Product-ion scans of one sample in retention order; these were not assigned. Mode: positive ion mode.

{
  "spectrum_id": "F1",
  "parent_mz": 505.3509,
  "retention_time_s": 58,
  "masses": [505.3474, 337.0273, 487.3175, 393.0831, 195.0330, 449.1464, 256.7741, 218.0175, 217.0167, 227.1666],
  "heights": [1000, 483, 285, 270, 160, 152, 92, 85, 78, 65]
}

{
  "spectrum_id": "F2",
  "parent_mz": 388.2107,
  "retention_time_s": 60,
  "masses": [371.1970, 315.1364, 388.2079, 175.0150, 195.0314, 371.2306, 194.0835],
  "heights": [1000, 768, 426, 278, 211, 125, 121]
}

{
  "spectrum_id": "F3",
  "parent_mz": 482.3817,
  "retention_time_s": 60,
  "masses": [195.0368, 447.3442, 429.3330, 411.3185, 116.9685, 426.1232, 279.2303, 134.9758, 465.3647, 447.2099],
  "heights": [1000, 343, 328, 203, 137, 103, 91, 74, 69, 58]
}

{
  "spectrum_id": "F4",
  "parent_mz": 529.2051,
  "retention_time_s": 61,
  "masses": [473.1447, 529.2031, 409.1680, 409.1815, 427.0152],
  "heights": [1000, 353, 145, 141, 45]
}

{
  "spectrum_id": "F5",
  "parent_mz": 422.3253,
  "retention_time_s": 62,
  "masses": [422.3268, 405.1587, 349.0963, 293.0304, 175.0141, 195.0371, 85.0268, 95.0882, 81.0696],
  "heights": [1000, 655, 537, 169, 107, 55, 46, 29, 27]
}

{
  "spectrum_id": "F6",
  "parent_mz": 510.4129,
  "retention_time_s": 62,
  "masses": [493.2061, 394.0967, 449.1429, 450.1407, 450.1569, 393.0886, 510.4070, 395.1006, 337.0335, 451.1511],
  "heights": [1000, 954, 445, 318, 255, 238, 203, 179, 165, 128]
}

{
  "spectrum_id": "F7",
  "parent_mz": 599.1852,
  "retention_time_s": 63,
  "masses": [195.0371, 599.1813, 116.9653, 538.9050],
  "heights": [1000, 541, 147, 59]
}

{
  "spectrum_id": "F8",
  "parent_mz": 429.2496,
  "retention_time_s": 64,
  "masses": [429.2542, 371.0512, 195.0336, 310.9895, 59.0636, 235.0659, 193.0184, 116.9675],
  "heights": [1000, 441, 354, 207, 88, 60, 54, 42]
}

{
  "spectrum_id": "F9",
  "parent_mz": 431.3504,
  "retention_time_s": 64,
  "masses": [237.0815, 195.0350, 116.9669, 413.3367, 431.3498, 134.9789, 237.1192, 413.2982],
  "heights": [1000, 814, 224, 185, 102, 74, 72, 47]
}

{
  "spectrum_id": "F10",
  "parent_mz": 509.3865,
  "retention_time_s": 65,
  "masses": [509.3865, 449.1459, 393.0832, 448.9826, 491.3735, 195.0342, 473.3570, 403.3584, 337.0242, 339.2459],
  "heights": [1000, 728, 408, 388, 304, 288, 149, 138, 84, 42]
}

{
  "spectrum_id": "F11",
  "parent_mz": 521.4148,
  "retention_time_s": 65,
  "masses": [504.2245, 503.2948, 521.4214, 504.2510, 457.4119, 448.1760, 354.1950, 195.0346, 217.0993, 116.9698],
  "heights": [1000, 856, 727, 286, 272, 269, 240, 237, 125, 92]
}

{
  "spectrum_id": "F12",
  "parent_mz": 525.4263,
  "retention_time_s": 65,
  "masses": [452.1744, 525.4271, 59.0658, 451.1672],
  "heights": [1000, 108, 72, 67]
}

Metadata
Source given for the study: Homo sapiens/Rattus norvegicus
Study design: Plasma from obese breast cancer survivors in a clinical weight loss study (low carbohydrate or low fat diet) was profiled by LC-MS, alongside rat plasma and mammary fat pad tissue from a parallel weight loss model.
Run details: method: QTOF positive mode
Dataset: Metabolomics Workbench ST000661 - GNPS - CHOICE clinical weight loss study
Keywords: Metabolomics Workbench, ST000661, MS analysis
